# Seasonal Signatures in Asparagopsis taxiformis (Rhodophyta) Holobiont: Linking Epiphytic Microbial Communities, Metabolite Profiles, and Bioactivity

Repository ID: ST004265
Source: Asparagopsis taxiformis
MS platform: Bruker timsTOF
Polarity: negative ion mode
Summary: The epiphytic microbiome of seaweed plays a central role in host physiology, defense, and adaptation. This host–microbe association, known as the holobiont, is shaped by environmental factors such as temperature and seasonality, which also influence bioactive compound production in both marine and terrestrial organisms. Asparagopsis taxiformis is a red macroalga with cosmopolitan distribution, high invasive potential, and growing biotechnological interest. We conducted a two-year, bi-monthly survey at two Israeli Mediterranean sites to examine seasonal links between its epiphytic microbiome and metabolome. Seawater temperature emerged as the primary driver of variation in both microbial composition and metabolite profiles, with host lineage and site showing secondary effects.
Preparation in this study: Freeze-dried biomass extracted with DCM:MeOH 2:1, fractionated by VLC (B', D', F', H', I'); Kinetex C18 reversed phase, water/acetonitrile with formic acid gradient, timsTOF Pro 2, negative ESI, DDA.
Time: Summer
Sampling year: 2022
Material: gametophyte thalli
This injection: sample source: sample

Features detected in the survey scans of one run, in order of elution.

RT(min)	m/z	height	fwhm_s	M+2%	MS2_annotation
0.52	296.8076	4.4e3	7	-
0.52	185.0084	4.1e3	9	-
0.52	324.8363	3.7e3	7	-
0.52	246.8293	3.5e3	7	-
0.52	288.8218	3.5e3	9	-
0.55	126.9049	1.3e6	9	-
0.55	230.8112	1.1e5	9	-
0.55	228.8133	1.1e5	9	-
0.55	222.9286	3.3e4	11	14
0.55	220.9307	3.0e4	11	-
0.55	358.7383	2.0e4	11	-
0.55	360.7365	1.9e4	11	-
0.55	297.1193	1.7e4	9	-
0.55	335.0839	1.6e4	11	-
0.55	364.9403	1.4e4	9	32
0.55	200.8231	1.2e4	9	-
0.55	384.8451	8.9e3	9	81
0.55	362.7350	8.6e3	9	-
0.55	118.9118	8.2e3	11	-
0.55	342.8349	8.2e3	7	-
0.55	356.9874	7.6e3	7	-
0.55	354.9903	7.0e3	9	-
0.55	202.8210	7.0e3	9	-
0.55	358.8446	6.9e3	7	-
0.55	344.8316	6.4e3	9	-
0.55	348.7365	6.0e3	12	-
0.55	198.8251	5.5e3	9	-
0.55	382.8475	4.9e3	7	-
0.55	170.9783	4.2e3	9	-
0.55	176.9813	4.1e3	11	-
0.55	356.8458	3.9e3	7	-
0.58	344.6746	1.7e4	9	-
0.58	362.9423	1.2e4	9	-
0.58	322.9297	1.1e4	7	-
0.58	346.6719	1.1e4	9	-
0.58	236.9083	9.0e3	7	-
0.58	238.9064	8.9e3	7	-
0.58	342.6765	8.9e3	11	-
0.58	320.9317	8.0e3	7	-
0.58	180.9179	7.3e3	7	-
0.58	178.9197	7.0e3	7	-
0.58	356.7407	6.6e3	11	-
0.58	258.8116	5.1e3	9	-
0.58	208.9111	3.7e3	11	-
0.61	201.0255	4.6e5	12	14
0.61	343.0374	5.6e4	11	33
0.61	159.0150	3.9e4	11	16
0.61	359.0149	2.6e4	9	18
0.61	301.0268	2.5e4	11	32
0.61	157.0357	2.5e4	13	19
0.61	187.0099	2.4e4	11	24
0.61	143.0200	1.2e4	12	-
0.61	317.0043	1.1e4	9	-
0.61	329.0215	7.3e3	11	-
0.61	236.9926	6.6e3	11	-
0.61	115.0251	5.1e3	9	-
0.61	501.0265	4.6e3	9	-
0.61	117.0043	4.6e3	9	-
0.61	485.0486	4.5e3	11	-
0.61	287.0115	4.0e3	9	-
0.61	202.8359	3.6e3	18	-
0.64	217.0032	1.4e5	18	2
0.64	174.9926	2.6e4	13	-
0.64	202.9877	9.0e3	14	-
0.64	200.8380	7.2e3	19	-
0.64	132.9821	5.1e3	10	-
0.64	374.9920	4.4e3	10	-
0.64	344.9992	4.3e3	7	-
0.64	173.0131	4.1e3	21	-
0.64	259.0162	4.1e3	7	-
0.64	274.9940	3.7e3	10	-
0.67	390.6628	1.1e4	15	-
0.67	392.6605	1.1e4	15	-
0.67	394.6566	3.8e3	16	-
0.69	198.8399	3.6e3	20	-
0.69	254.8178	3.6e3	16	-
0.72	271.8442	4.5e3	23	-
0.74	168.9465	5.9e3	16	-
0.80	170.9436	3.7e3	16	-
0.83	188.9055	1.2e4	92	-
0.87	440.6450	2.6e4	60	-
0.89	438.6496	6.9e4	60	-
0.89	436.6492	8.3e3	33	-
0.93	442.6427	3.5e3	52	-
1.35	337.7403	7.6e3	57	-
1.49	448.6492	5.5e3	41	-
1.51	276.7995	9.8e4	94	-
1.59	563.5540	6.3e3	58	-
1.94	226.8304	2.3e4	94	-
2.03	380.7142	1.0e5	29	-
2.05	312.8231	5.4e3	30	-
3.63	141.0170	6.5e3	173	-
3.82	356.7409	7.2e3	43	-
3.85	358.7388	1.8e4	45	102
3.87	362.7348	6.3e3	44	-
4.23	222.9152	5.5e3	192	-
4.23	328.8799	4.2e3	134	-
4.25	194.9061	5.7e3	139	-
4.28	394.8514	3.6e3	118	-
4.30	420.1881	3.6e3	7	-
4.76	242.1766	5.8e3	11	-
5.00	430.8287	2.9e4	8	-
5.00	146.9492	7.1e3	8	-
5.04	181.1347	1.6e5	9	-
5.04	458.6734	1.5e4	8	-
5.04	192.8967	9.8e3	8	-
5.04	190.8987	9.3e3	8	-
5.04	460.6713	8.7e3	8	-
5.06	456.6753	9.1e3	8	-
5.15	238.8850	7.8e3	7	-
5.15	504.6614	7.2e3	8	-
5.15	506.6596	6.8e3	8	-
5.19	412.7255	6.3e4	8	-
5.19	250.7537	1.5e4	8	-
5.19	207.0697	1.2e4	11	-
5.19	252.7516	1.2e4	9	-
5.19	418.7189	5.7e3	8	-
5.19	254.7499	4.8e3	8	-
5.21	414.7233	7.0e4	8	48
5.21	410.7277	1.9e4	8	-
5.21	158.9490	5.1e3	9	-
5.21	248.7556	4.7e3	9	-
5.30	239.0778	2.5e4	31	-
5.30	221.0673	4.4e3	34	-
5.30	261.0596	3.9e3	32	-
5.37	448.6444	5.5e3	7	-
5.37	450.6420	4.3e3	7	-
5.43	418.2001	7.7e4	9	3
5.43	157.1236	1.1e4	9	-
5.43	440.1818	6.2e3	10	-
5.48	293.1764	1.1e5	7	-	C17H25O4-
5.48	236.1057	3.7e4	7	-
5.48	209.0856	3.2e4	8	-
5.48	221.1549	2.2e4	7	-
5.48	306.1717	5.8e3	8	-
5.48	345.1463	3.7e3	11	-
5.50	220.1472	6.3e3	8	-
5.50	315.1578	5.5e3	8	-
5.56	277.1814	2.0e4	8	-
5.56	309.1711	6.4e3	12	-
5.60	500.6847	4.5e3	8	-
5.60	353.1149	4.4e3	9	-
5.61	221.0857	7.2e3	11	-
5.65	223.1014	1.9e4	8	-
5.69	233.0857	4.6e3	11	-
5.81	188.9395	1.6e4	179	-
5.82	400.8682	5.5e3	84	-
5.86	228.9321	9.4e3	177	-
5.88	312.9145	4.4e3	172	-
5.91	206.9501	7.7e3	187	-
5.93	473.8709	4.3e3	10	-
5.97	235.1011	2.2e4	10	-
5.98	334.8967	6.7e3	176	-
6.04	171.1390	5.3e3	6	-
6.05	393.2317	1.1e4	7	-
6.05	236.1085	4.5e3	7	-
6.09	407.0391	3.6e3	7	-
6.13	237.1167	2.3e4	8	-
6.13	249.1168	6.7e3	7	-
6.13	211.1706	4.3e3	6	-
6.15	277.1811	2.7e5	7	2
6.21	590.9783	6.6e3	8	-
6.22	122.9676	6.9e3	177	-
6.22	206.1550	6.1e3	7	-
6.22	572.5035	5.6e3	6	-
6.24	570.5049	4.6e3	6	-
6.24	574.5003	4.2e3	6	-
6.26	251.1325	5.1e4	7	5
6.28	235.1215	2.1e4	7	-
6.28	221.1549	1.4e4	7	-
6.28	292.1923	5.8e3	7	-
6.28	352.2135	3.7e3	7	-
6.34	223.0286	1.0e4	8	-
6.34	239.0598	5.1e3	6	-
6.38	315.2543	4.6e3	6	-
6.39	351.2174	4.5e3	5	-
6.44	294.9042	6.0e3	178	-
6.64	445.1870	3.4e4	6	-
6.64	527.2537	2.4e4	6	-
6.64	265.1087	8.4e3	6	-
6.64	145.0509	4.9e3	7	-
6.64	544.9671	4.6e3	6	-
6.64	771.3387	4.3e3	6	-
6.64	425.1581	3.9e3	6	-
6.66	297.1535	1.6e4	9	-
6.68	265.1483	4.2e4	6	-
6.75	727.7112	4.5e3	5	-
6.79	291.2003	7.8e3	11	-
6.79	269.2123	4.1e3	12	-
6.82	395.2438	5.3e3	6	-
6.82	269.1332	4.3e3	6	-
6.88	594.9636	5.1e3	6	-
6.92	311.1689	5.0e4	8	5
6.92	270.1408	4.0e4	7	-
6.92	271.1403	6.1e3	7	-
6.92	541.2874	4.8e3	7	-
6.92	563.2694	4.7e3	8	-
6.94	351.1613	4.3e3	10	-
6.96	351.2215	8.1e3	6	-
6.97	309.1744	1.5e4	7	-
